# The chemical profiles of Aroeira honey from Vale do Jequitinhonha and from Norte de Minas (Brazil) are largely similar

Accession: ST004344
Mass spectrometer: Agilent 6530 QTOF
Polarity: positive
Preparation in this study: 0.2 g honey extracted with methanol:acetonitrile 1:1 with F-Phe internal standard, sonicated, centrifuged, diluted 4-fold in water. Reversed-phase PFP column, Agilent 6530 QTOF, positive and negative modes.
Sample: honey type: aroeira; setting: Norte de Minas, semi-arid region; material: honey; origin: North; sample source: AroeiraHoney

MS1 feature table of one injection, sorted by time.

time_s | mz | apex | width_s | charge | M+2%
168 | 129.055 | 1.6e3 | 9 | - | -
168 | 186.075 | 1.3e3 | 9 | - | -
168 | 310.138 | 1.3e3 | 5 | - | -
168 | 467.065 | 1.2e3 | 6 | - | -
168 | 320.103 | 1.1e3 | 9 | - | -
168 | 187.018 | 3.9e3 | 24 | - | -
168 | 415.103 | 2.7e3 | 7 | - | -
168 | 241.027 | 1.7e3 | 27 | - | -
168 | 204.980 | 1.6e3 | 9 | - | -
168 | 217.122 | 1.4e3 | 4 | - | -
168 | 144.023 | 1.3e3 | 17 | - | -
168 | 335.133 | 1.2e3 | 5 | - | -
168 | 266.074 | 1.2e3 | 5 | - | -
168 | 243.017 | 1.2e3 | 7 | - | -
168 | 324.016 | 1.2e3 | 5 | - | -
168 | 391.288 | 1.2e3 | 5 | - | -
168 | 128.959 | 1.1e3 | 4 | - | -
169 | 185.039 | 4.1e3 | 22 | - | -
169 | 249.031 | 3.2e3 | 9 | - | -
169 | 608.191 | 1.8e3 | 5 | - | -
169 | 205.058 | 1.6e3 | 7 | - | -
169 | 627.121 | 1.6e3 | 6 | - | -
169 | 156.958 | 1.5e3 | 16 | - | -
169 | 274.092 | 1.4e3 | 7 | - | -
169 | 293.075 | 1.3e3 | 5 | - | -
169 | 319.100 | 5.0e3 | 20 | - | -
169 | 128.986 | 3.1e3 | 5 | - | -
169 | 230.054 | 3.1e3 | 5 | - | -
169 | 280.131 | 2.9e3 | 9 | - | -
169 | 265.000 | 2.8e3 | 5 | - | -
169 | 309.049 | 2.8e3 | 9 | - | -
169 | 337.022 | 2.6e3 | 7 | - | -
169 | 198.089 | 2.5e3 | 11 | - | -
169 | 161.029 | 2.5e3 | 14 | - | -
169 | 230.103 | 2.5e3 | 11 | - | -
169 | 321.051 | 2.0e3 | 10 | - | -
169 | 157.049 | 1.9e3 | 4 | - | -
169 | 130.086 | 1.8e3 | 17 | - | -
169 | 175.022 | 1.7e3 | 6 | - | -
169 | 241.072 | 1.5e3 | 8 | - | -
169 | 577.155 | 1.4e3 | 5 | - | -
169 | 183.023 | 1.2e3 | 5 | - | -
170 | 307.061 | 3.1e3 | 8 | - | -
170 | 325.022 | 2.7e3 | 7 | - | -
170 | 130.994 | 2.3e3 | 8 | - | -
170 | 287.070 | 2.3e3 | 7 | - | -
170 | 295.062 | 2.1e3 | 8 | - | -
170 | 300.978 | 1.9e3 | 7 | - | -
170 | 427.074 | 1.8e3 | 9 | - | -
170 | 176.034 | 1.6e3 | 9 | - | -
170 | 140.022 | 1.4e3 | 6 | - | -
170 | 112.076 | 3.1e3 | 20 | - | -
170 | 465.068 | 2.9e3 | 6 | - | -
170 | 319.149 | 2.1e3 | 9 | - | -
170 | 211.019 | 1.9e3 | 9 | - | -
170 | 139.015 | 1.7e3 | 6 | - | -
170 | 325.071 | 1.7e3 | 12 | - | -
170 | 159.023 | 1.6e3 | 13 | - | -
170 | 445.109 | 1.6e3 | 4 | - | -
170 | 206.547 | 1.4e3 | 3 | - | -
170 | 411.091 | 1.4e3 | 7 | - | -
170 | 354.112 | 1.2e3 | 3 | - | -
171 | 393.101 | 2.7e3 | 29 | - | -
171 | 274.130 | 2.0e3 | 26 | - | -
171 | 133.050 | 2.0e3 | 12 | - | -
171 | 304.103 | 1.2e3 | 9 | - | -
171 | 390.140 | 1.9e3 | 9 | - | -
171 | 361.092 | 1.4e3 | 5 | - | -
171 | 279.076 | 1.3e3 | 7 | - | -
171 | 103.039 | 1.2e3 | 14 | - | -
171 | 199.057 | 1.2e3 | 7 | - | -
171 | 288.141 | 1.2e3 | 6 | - | -
171 | 202.965 | 1.2e3 | 4 | - | -
171 | 217.028 | 1.1e3 | 15 | - | -
172 | 125.071 | 4.7e3 | 13 | - | -
172 | 124.040 | 2.4e3 | 8 | - | -
172 | 390.134 | 1.6e3 | 7 | - | -
172 | 198.046 | 1.3e3 | 6 | - | -
172 | 350.114 | 1.2e3 | 5 | - | -
172 | 301.016 | 1.2e3 | 7 | - | -
172 | 122.097 | 3.1e3 | 3 | - | -
172 | 286.092 | 2.7e3 | 15 | - | -
172 | 255.267 | 1.2e3 | 4 | - | -
172 | 276.145 | 1.2e3 | 12 | - | -
172 | 383.083 | 1.1e3 | 3 | - | -
173 | 302.145 | 4.5e3 | 5 | - | -
173 | 296.125 | 3.9e3 | 10 | 1 | -
173 | 422.166 | 2.9e3 | 8 | 1 | -
173 | 110.048 | 2.9e3 | 7 | - | -
173 | 319.064 | 2.6e3 | 8 | - | -
173 | 110.071 | 1.9e3 | 10 | - | -
173 | 128.955 | 1.5e3 | 3 | - | -
173 | 126.948 | 4.6e3 | 28 | - | -
173 | 280.062 | 2.4e3 | 6 | - | -
173 | 168.959 | 1.7e3 | 22 | - | -
173 | 441.180 | 1.7e3 | 12 | - | -
173 | 306.157 | 1.2e3 | 16 | - | -
174 | 379.181 | 2.8e3 | 12 | - | -
174 | 437.056 | 2.7e3 | 23 | - | -
174 | 167.026 | 2.6e3 | 16 | - | -
174 | 188.092 | 2.3e3 | 9 | - | -
174 | 120.056 | 2.0e3 | 6 | - | -
174 | 199.018 | 1.6e3 | 8 | - | -
174 | 361.107 | 1.5e3 | 4 | - | -
174 | 217.124 | 1.3e3 | 4 | - | -
174 | 113.023 | 1.2e3 | 17 | - | -
174 | 423.062 | 1.2e3 | 11 | - | -
174 | 253.071 | 1.1e3 | 6 | - | -
174 | 136.991 | 1.1e3 | 15 | - | -
174 | 279.160 | 1.6e3 | 11 | - | -
174 | 199.036 | 1.5e3 | 4 | - | -
174 | 174.043 | 1.2e3 | 5 | - | -
175 | 204.123 | 2.9e3 | 5 | - | -
175 | 313.100 | 1.4e3 | 5 | - | -
175 | 156.019 | 1.4e3 | 4 | - | -
175 | 423.109 | 1.4e3 | 10 | - | -
175 | 183.050 | 1.3e3 | 4 | - | -
175 | 453.031 | 1.3e3 | 6 | - | -
175 | 333.080 | 2.9e3 | 6 | - | -
175 | 140.986 | 2.7e3 | 31 | - | -
175 | 281.574 | 1.4e3 | 10 | - | -
175 | 183.024 | 1.3e3 | 4 | - | -
175 | 155.950 | 1.2e3 | 6 | - | -
176 | 128.951 | 1.9e3 | 6 | - | -
176 | 110.012 | 1.9e3 | 21 | - | -
176 | 453.027 | 1.4e3 | 12 | - | -
176 | 287.125 | 1.3e3 | 6 | - | -
176 | 366.172 | 1.3e3 | 4 | - | -
176 | 109.101 | 1.2e3 | 11 | - | -
176 | 525.143 | 1.1e3 | 17 | - | -
176 | 244.119 | 3.3e3 | 5 | - | -
176 | 279.040 | 2.6e3 | 30 | - | -
176 | 212.056 | 2.0e3 | 5 | - | -
176 | 205.065 | 1.6e3 | 6 | - | -
176 | 168.067 | 1.2e3 | 3 | - | -
177 | 451.031 | 2.9e3 | 27 | - | -
177 | 673.217 | 2.8e3 | 8 | 1 | -
177 | 322.149 | 2.2e3 | 14 | - | -
177 | 335.132 | 1.5e3 | 5 | - | -
177 | 244.941 | 1.4e3 | 19 | - | -
177 | 273.062 | 1.3e3 | 8 | - | -
177 | 110.033 | 1.2e3 | 4 | - | -
177 | 346.150 | 1.1e3 | 8 | - | -
177 | 231.019 | 1.1e3 | 14 | - | -
177 | 497.057 | 2.8e3 | 22 | - | -
177 | 362.101 | 1.9e3 | 7 | - | -
177 | 126.970 | 1.9e3 | 29 | - | -
177 | 273.104 | 1.6e3 | 10 | - | -
177 | 180.067 | 1.3e3 | 6 | - | -
177 | 332.967 | 1.3e3 | 23 | - | -
177 | 397.039 | 1.2e3 | 5 | - | -
177 | 290.092 | 1.2e3 | 10 | - | -
177 | 234.136 | 1.1e3 | 5 | - | -
178 | 272.965 | 2.7e3 | 21 | - | -
178 | 295.011 | 2.1e3 | 8 | - | -
178 | 281.571 | 1.3e3 | 5 | - | -
178 | 123.045 | 1.2e3 | 12 | - | -
178 | 305.132 | 1.1e3 | 11 | - | -
178 | 156.023 | 1.1e3 | 13 | - | -
178 | 288.108 | 1.8e3 | 7 | - | -
178 | 217.123 | 1.4e3 | 5 | - | -
178 | 200.545 | 1.3e3 | 9 | - | -
178 | 329.169 | 1.1e3 | 10 | - | -
179 | 126.055 | 4.7e3 | 6 | - | -
179 | 437.126 | 2.7e3 | 23 | - | -
179 | 171.024 | 1.3e3 | 9 | - | -
179 | 112.992 | 1.2e3 | 14 | - | -
179 | 301.092 | 1.2e3 | 7 | - | -
179 | 218.980 | 1.2e3 | 7 | - | -
179 | 316.993 | 2.2e3 | 16 | - | -
179 | 277.091 | 1.7e3 | 7 | - | -
179 | 113.060 | 1.5e3 | 11 | - | -
179 | 348.130 | 1.5e3 | 4 | - | -
179 | 217.120 | 1.4e3 | 5 | - | -
179 | 136.992 | 1.3e3 | 4 | - | -
179 | 212.925 | 1.3e3 | 17 | - | -
180 | 247.079 | 2.8e3 | 5 | - | -
180 | 301.013 | 1.4e3 | 7 | - | -
180 | 331.100 | 1.3e3 | 10 | - | -
180 | 246.133 | 1.2e3 | 9 | - | -
180 | 383.079 | 1.1e3 | 5 | - | -
180 | 321.053 | 1.1e3 | 8 | - | -
180 | 287.124 | 1.1e3 | 12 | - | -
180 | 233.033 | 2.2e3 | 5 | - | -
180 | 110.070 | 1.4e3 | 11 | - | -
180 | 198.047 | 1.2e3 | 6 | - | -
180 | 479.047 | 1.1e3 | 11 | - | -
181 | 130.992 | 2.2e3 | 24 | - | -
181 | 274.133 | 1.4e3 | 6 | - | -
181 | 231.047 | 1.4e3 | 5 | - | -
181 | 449.075 | 1.4e3 | 6 | - | -
181 | 290.160 | 1.3e3 | 8 | - | -
181 | 142.993 | 1.2e3 | 7 | - | -
181 | 101.009 | 1.2e3 | 8 | - | -
181 | 293.056 | 1.2e3 | 4 | - | -
181 | 119.090 | 1.2e3 | 7 | - | -
181 | 150.078 | 2.4e3 | 6 | - | -
181 | 277.002 | 1.9e3 | 7 | - | -
181 | 149.055 | 1.5e3 | 4 | - | -
181 | 261.031 | 1.2e3 | 8 | - | -
181 | 189.013 | 1.2e3 | 5 | - | -
182 | 252.957 | 2.1e3 | 31 | - | -
182 | 302.088 | 1.6e3 | 3 | - | -
182 | 249.041 | 1.5e3 | 11 | - | -
182 | 399.082 | 1.4e3 | 18 | - | -
182 | 382.083 | 1.2e3 | 10 | - | -
182 | 383.077 | 1.2e3 | 6 | - | -
182 | 213.086 | 1.2e3 | 4 | - | -
182 | 333.113 | 1.7e3 | 9 | - | -
182 | 453.032 | 1.1e3 | 10 | - | -
182 | 467.136 | 1.1e3 | 16 | - | -
183 | 146.090 | 4.7e3 | 5 | - | -
183 | 318.153 | 1.6e3 | 5 | - | -
183 | 159.023 | 1.5e3 | 8 | - | -
183 | 129.010 | 1.1e3 | 5 | - | -
183 | 112.077 | 3.1e3 | 4 | - | -
183 | 291.040 | 1.9e3 | 6 | - | -
183 | 185.040 | 1.8e3 | 5 | - | -
183 | 331.059 | 1.1e3 | 5 | - | -
184 | 381.144 | 2.6e3 | 55 | - | -
184 | 144.066 | 2.4e3 | 6 | - | -
184 | 377.106 | 3.0e3 | 12 | - | -
184 | 174.992 | 1.1e3 | 5 | - | -
185 | 360.164 | 2.2e3 | 4 | - | -
185 | 246.130 | 1.3e3 | 4 | - | -
185 | 301.019 | 1.3e3 | 5 | - | -
185 | 303.066 | 1.2e3 | 5 | - | -
185 | 202.111 | 1.1e3 | 3 | - | -
185 | 332.133 | 1.1e3 | 11 | - | -
186 | 114.967 | 1.2e3 | 14 | - | -
186 | 342.151 | 1.1e3 | 13 | - | -
186 | 168.956 | 1.1e3 | 15 | - | -
186 | 254.995 | 2.1e3 | 29 | - | -
186 | 109.050 | 1.7e3 | 6 | - | -
186 | 173.031 | 1.1e3 | 4 | - | -
186 | 415.073 | 1.1e3 | 7 | - | -
187 | 232.132 | 2.2e3 | 10 | - | -
187 | 131.089 | 1.9e3 | 3 | - | -
187 | 319.104 | 1.4e3 | 4 | - | -
187 | 189.011 | 1.2e3 | 5 | - | -
187 | 129.054 | 1.1e3 | 21 | - | -
187 | 265.024 | 4.5e3 | 29 | - | -
187 | 298.115 | 2.5e3 | 5 | - | -
187 | 152.057 | 1.9e3 | 2 | - | -
187 | 397.042 | 1.3e3 | 7 | - | -
187 | 331.097 | 1.2e3 | 6 | - | -
187 | 280.997 | 1.1e3 | 14 | - | -
188 | 174.041 | 1.7e3 | 4 | - | -
188 | 113.024 | 1.2e3 | 5 | - | -
188 | 283.004 | 1.2e3 | 8 | - | -
188 | 161.066 | 3.3e3 | 9 | - | -
188 | 276.078 | 2.2e3 | 12 | - | -
188 | 146.082 | 1.8e3 | 13 | - | -
188 | 168.066 | 1.5e3 | 5 | - | -
188 | 215.016 | 1.4e3 | 4 | - | -
189 | 198.113 | 3.1e3 | 13 | - | -
189 | 170.082 | 2.2e3 | 6 | - | -
189 | 242.065 | 2.0e3 | 4 | - | -
189 | 239.020 | 1.2e3 | 6 | - | -
189 | 122.964 | 1.3e3 | 5 | - | -
189 | 263.182 | 1.2e3 | 7 | - | -
190 | 261.094 | 2.1e3 | 4 | - | -
190 | 122.096 | 2.0e3 | 4 | - | -
190 | 144.981 | 1.6e3 | 26 | - | -
190 | 149.063 | 1.6e3 | 4 | - | -
190 | 274.166 | 1.2e3 | 7 | - | -
191 | 303.118 | 2.0e3 | 6 | - | -
191 | 120.954 | 1.3e3 | 14 | - | -
191 | 281.069 | 1.6e3 | 3 | - | -
191 | 329.174 | 1.3e3 | 12 | - | -
192 | 316.995 | 2.4e3 | 18 | - | -
192 | 303.122 | 2.2e3 | 9 | - | -
192 | 367.081 | 1.1e3 | 5 | - | -
192 | 155.020 | 1.8e3 | 12 | - | -
192 | 145.011 | 1.5e3 | 10 | - | -
193 | 286.091 | 1.8e3 | 6 | - | -
193 | 331.101 | 1.8e3 | 8 | - | -
193 | 353.302 | 1.3e3 | 23 | - | -
193 | 112.048 | 1.3e3 | 6 | - | -
193 | 152.070 | 4.2e3 | 7 | - | -
193 | 437.124 | 1.7e3 | 3 | - | -
193 | 249.045 | 1.5e3 | 3 | - | -
193 | 305.121 | 1.3e3 | 4 | - | -
193 | 141.957 | 1.1e3 | 7 | - | -
194 | 125.022 | 1.1e3 | 11 | - | -
194 | 185.039 | 1.4e3 | 6 | - | -
194 | 292.147 | 1.3e3 | 6 | - | -
195 | 241.944 | 1.9e3 | 60 | - | -
195 | 189.013 | 1.4e3 | 5 | - | -
195 | 159.023 | 1.2e3 | 13 | - | -
195 | 359.094 | 1.1e3 | 6 | - | -
195 | 246.133 | 2.6e3 | 12 | 1 | -
196 | 180.975 | 1.4e3 | 35 | - | -
196 | 140.958 | 1.3e3 | 9 | - | -
196 | 212.925 | 1.3e3 | 8 | - | -
196 | 174.994 | 1.2e3 | 4 | - | -
196 | 142.992 | 1.6e3 | 6 | - | -
196 | 299.078 | 1.2e3 | 5 | - | -
197 | 152.986 | 1.7e3 | 22 | - | -
197 | 189.009 | 1.7e3 | 6 | - | -
197 | 113.023 | 1.4e3 | 12 | - | -
197 | 150.055 | 2.2e3 | 4 | - | -
197 | 128.986 | 1.5e3 | 8 | - | -
197 | 126.066 | 1.4e3 | 3 | - | -
197 | 162.112 | 1.1e3 | 7 | - | -
198 | 156.102 | 2.6e3 | 3 | - | -
198 | 317.087 | 2.2e3 | 9 | 1 | -
198 | 441.297 | 1.8e3 | 11 | - | -
198 | 263.077 | 1.5e3 | 4 | - | -
198 | 122.097 | 3.5e3 | 3 | - | -
198 | 232.129 | 2.6e3 | 8 | - | -
198 | 109.102 | 1.4e3 | 4 | - | -
198 | 109.945 | 1.3e3 | 4 | - | -
198 | 239.018 | 1.3e3 | 17 | - | -
199 | 345.062 | 2.7e3 | 4 | - | -
199 | 255.267 | 1.3e3 | 4 | - | -
199 | 261.039 | 1.2e3 | 3 | - | -
199 | 109.066 | 1.2e3 | 7 | - | -
199 | 259.080 | 5.5e3 | 3 | 1 | -
199 | 271.263 | 1.1e3 | 6 | - | -
200 | 122.058 | 1.2e3 | 14 | - | -
200 | 230.102 | 2.3e3 | 4 | - | -
200 | 184.097 | 2.0e3 | 4 | - | -
200 | 464.373 | 1.7e3 | 3 | - | -
200 | 134.893 | 1.1e3 | 16 | - | -
201 | 142.086 | 2.7e3 | 4 | - | -
201 | 135.080 | 1.1e3 | 8 | - | -
202 | 167.033 | 1.8e3 | 24 | - | -
202 | 422.165 | 1.5e3 | 4 | - | -
202 | 187.061 | 1.1e3 | 4 | - | -
202 | 243.082 | 1.1e3 | 3 | - | -
202 | 130.086 | 4.5e3 | 3 | - | -
202 | 312.117 | 4.0e3 | 5 | - | -
202 | 140.107 | 3.3e3 | 2 | - | -
202 | 146.118 | 3.2e3 | 4 | - | -
202 | 186.112 | 3.1e3 | 4 | - | -
202 | 424.181 | 2.9e3 | 5 | - | -
202 | 333.115 | 2.6e3 | 3 | - | -
202 | 140.986 | 2.2e3 | 6 | - | -
202 | 160.133 | 2.1e3 | 2 | - | -
202 | 332.135 | 1.7e3 | 3 | - | -
202 | 140.960 | 1.7e3 | 32 | - | -
202 | 393.138 | 1.5e3 | 3 | - | -
202 | 540.229 | 1.1e3 | 6 | - | -
202 | 394.167 | 1.1e3 | 4 | - | -
203 | 399.140 | 5.1e3 | 3 | - | -
203 | 292.148 | 4.2e3 | 4 | - | -
203 | 256.155 | 3.9e3 | 4 | 1 | -
203 | 342.154 | 3.8e3 | 3 | - | -
203 | 491.138 | 3.6e3 | 3 | - | -
203 | 379.122 | 3.2e3 | 3 | - | -
203 | 150.078 | 3.1e3 | 2 | - | -
203 | 182.082 | 3.0e3 | 3 | - | -
203 | 142.050 | 2.6e3 | 3 | - | -
203 | 200.129 | 2.4e3 | 4 | - | -
203 | 344.136 | 2.3e3 | 2 | - | -
203 | 180.067 | 2.3e3 | 3 | - | -
203 | 451.142 | 2.2e3 | 3 | - | -
203 | 465.123 | 2.0e3 | 3 | - | -
203 | 317.125 | 2.0e3 | 2 | - | -
203 | 318.154 | 1.9e3 | 3 | - | -
203 | 499.096 | 1.9e3 | 3 | - | -
203 | 123.045 | 1.7e3 | 5 | - | -
203 | 334.150 | 1.7e3 | 3 | - | -
203 | 377.105 | 1.6e3 | 3 | - | -
203 | 476.141 | 1.6e3 | 3 | - | -
203 | 393.099 | 1.6e3 | 7 | - | -
203 | 282.119 | 1.6e3 | 4 | - | -
203 | 358.151 | 1.6e3 | 4 | - | -
203 | 154.050 | 1.5e3 | 3 | - | -
203 | 256.124 | 1.5e3 | 5 | - | -
203 | 367.111 | 1.5e3 | 4 | - | -
203 | 374.145 | 1.5e3 | 3 | - | -
203 | 288.142 | 1.4e3 | 4 | - | -
203 | 421.132 | 1.4e3 | 3 | - | -
203 | 348.098 | 1.4e3 | 9 | - | -
203 | 316.138 | 1.3e3 | 4 | - | -
203 | 319.038 | 1.2e3 | 5 | - | -
203 | 305.123 | 1.2e3 | 6 | - | -
203 | 126.056 | 1.2e3 | 6 | - | -
203 | 258.134 | 1.2e3 | 7 | - | -
203 | 346.150 | 1.2e3 | 6 | - | -
203 | 304.141 | 1.1e3 | 5 | - | -
203 | 250.087 | 1.1e3 | 8 | - | -
203 | 214.104 | 1.1e3 | 4 | - | -
203 | 301.091 | 1.1e3 | 5 | - | -
203 | 378.176 | 4.2e3 | 4 | - | -
203 | 226.072 | 4.2e3 | 3 | - | -
203 | 231.084 | 3.6e3 | 4 | - | -
203 | 361.111 | 3.5e3 | 5 | - | -
203 | 360.165 | 3.4e3 | 4 | - | -
203 | 114.055 | 2.9e3 | 3 | - | -
203 | 192.066 | 2.8e3 | 2 | - | -
203 | 290.162 | 2.6e3 | 4 | - | -
203 | 509.146 | 2.4e3 | 4 | - | -
203 | 330.161 | 2.1e3 | 4 | - | -
203 | 358.147 | 1.7e3 | 4 | - | -
203 | 380.191 | 1.7e3 | 2 | - | -
203 | 305.081 | 1.4e3 | 7 | - | -
203 | 479.138 | 1.4e3 | 3 | - | -
